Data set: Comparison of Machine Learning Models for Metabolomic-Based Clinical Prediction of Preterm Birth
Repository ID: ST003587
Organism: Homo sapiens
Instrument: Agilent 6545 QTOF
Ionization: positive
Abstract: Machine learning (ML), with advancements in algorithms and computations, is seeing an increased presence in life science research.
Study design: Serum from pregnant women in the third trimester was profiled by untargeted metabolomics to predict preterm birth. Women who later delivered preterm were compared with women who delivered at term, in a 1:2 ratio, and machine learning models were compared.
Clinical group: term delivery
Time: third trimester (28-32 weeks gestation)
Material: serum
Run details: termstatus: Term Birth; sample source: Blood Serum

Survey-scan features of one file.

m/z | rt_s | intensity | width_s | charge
107.966 | 4 | 3.8e2 | 10 | -
136.931 | 14 | 3.7e2 | 5 | -
199.976 | 17 | 5.4e2 | 42 | -
188.918 | 22 | 3.8e2 | 7 | -
107.966 | 24 | 3.7e2 | 27 | -
91.007 | 27 | 4.5e2 | 21 | -
88.952 | 27 | 3.8e2 | 2 | -
157.083 | 37 | 6.9e2 | 28 | -
70.991 | 42 | 4.1e2 | 5 | -
143.959 | 42 | 4.1e2 | 2 | -
101.001 | 44 | 4.2e2 | 5 | -
91.014 | 45 | 1.8e3 | 4 | -
168.025 | 45 | 7.7e2 | 3 | -
161.029 | 45 | 5.3e2 | 4 | -
149.953 | 45 | 4.5e2 | 2 | -
66.018 | 45 | 9.5e2 | 3 | -
126.999 | 45 | 9.0e2 | 3 | -
223.988 | 45 | 5.7e2 | 3 | -
82.014 | 45 | 5.6e2 | 3 | -
255.939 | 45 | 4.6e2 | 3 | -
68.982 | 46 | 9.3e2 | 3 | -
74.032 | 46 | 6.7e2 | 4 | -
74.531 | 46 | 5.2e2 | 3 | -
198.940 | 46 | 4.8e2 | 3 | -
125.036 | 46 | 4.7e2 | 3 | -
295.149 | 46 | 1.7e3 | 2 | -
291.154 | 46 | 5.2e2 | 2 | -
130.086 | 46 | 2.2e3 | 2 | -
133.097 | 46 | 1.3e3 | 2 | -
116.070 | 46 | 8.7e2 | 2 | -
146.081 | 46 | 4.4e2 | 1 | -
331.147 | 47 | 1.3e3 | 3 | -
220.934 | 47 | 9.7e2 | 2 | -
204.957 | 47 | 7.6e2 | 2 | -
310.186 | 47 | 7.1e2 | 3 | -
156.077 | 47 | 7.1e2 | 4 | -
243.941 | 47 | 4.2e2 | 3 | -
288.921 | 47 | 1.1e3 | 2 | -
272.944 | 47 | 9.2e2 | 2 | -
340.931 | 47 | 5.5e2 | 3 | -
408.918 | 47 | 4.5e2 | 3 | -
424.895 | 47 | 4.4e2 | 2 | -
356.908 | 48 | 4.6e2 | 2 | -
169.095 | 48 | 9.5e2 | 4 | -
156.042 | 48 | 3.9e2 | 2 | -
170.093 | 48 | 3.8e2 | 3 | -
189.160 | 48 | 1.9e3 | 4 | -
205.154 | 48 | 3.7e2 | 2 | -
287.070 | 49 | 5.3e2 | 2 | -
327.051 | 49 | 1.6e3 | 3 | -
177.061 | 49 | 1.2e3 | 3 | -
212.040 | 49 | 5.6e2 | 4 | -
259.064 | 49 | 5.6e2 | 3 | -
608.873 | 49 | 4.8e2 | 3 | -
489.103 | 49 | 4.7e2 | 3 | -
744.846 | 49 | 4.3e2 | 3 | -
353.128 | 49 | 9.4e2 | 3 | -
200.041 | 49 | 4.2e2 | 1 | -
974.810 | 50 | 2.2e3 | 2 | -
668.868 | 50 | 1.3e3 | 2 | -
446.886 | 50 | 1.2e3 | 3 | -
378.899 | 50 | 1.1e3 | 3 | -
736.855 | 50 | 1.0e3 | 2 | -
804.843 | 50 | 8.6e2 | 2 | -
600.880 | 50 | 7.1e2 | 2 | -
872.829 | 50 | 6.0e2 | 2 | -
174.938 | 50 | 5.7e2 | 3 | -
514.873 | 50 | 5.6e2 | 2 | -
940.816 | 50 | 5.5e2 | 2 | -
650.848 | 50 | 4.2e2 | 2 | -
812.831 | 50 | 3.9e2 | 1 | -
310.912 | 50 | 7.2e2 | 3 | -
718.835 | 50 | 5.3e2 | 2 | -
582.861 | 50 | 4.6e2 | 3 | -
106.951 | 50 | 4.4e2 | 2 | -
786.822 | 50 | 3.8e2 | 2 | -
454.202 | 50 | 9.6e2 | 1 | -
552.040 | 50 | 8.7e2 | 2 | -
298.065 | 50 | 6.2e2 | 4 | -
198.975 | 50 | 4.6e2 | 3 | -
302.073 | 50 | 4.4e2 | 2 | -
692.832 | 51 | 2.0e3 | 1 | -
556.858 | 51 | 1.9e3 | 2 | -
624.845 | 51 | 1.7e3 | 2 | -
760.819 | 51 | 1.2e3 | 1 | -
620.027 | 51 | 4.2e2 | 2 | -
488.871 | 51 | 2.4e3 | 2 | -
422.881 | 51 | 9.7e2 | 2 | -
354.893 | 51 | 9.6e2 | 2 | -
553.168 | 51 | 7.2e2 | 2 | -
682.803 | 51 | 6.7e2 | 1 | -
673.167 | 51 | 4.3e2 | 2 | -
410.855 | 51 | 1.3e3 | 2 | -
284.909 | 51 | 1.2e3 | 2 | -
232.896 | 51 | 1.1e3 | 2 | -
478.842 | 51 | 9.8e2 | 2 | -
412.852 | 51 | 9.3e2 | 2 | -
546.828 | 51 | 8.0e2 | 2 | -
548.825 | 51 | 5.3e2 | 1 | -
480.839 | 51 | 5.3e2 | 2 | -
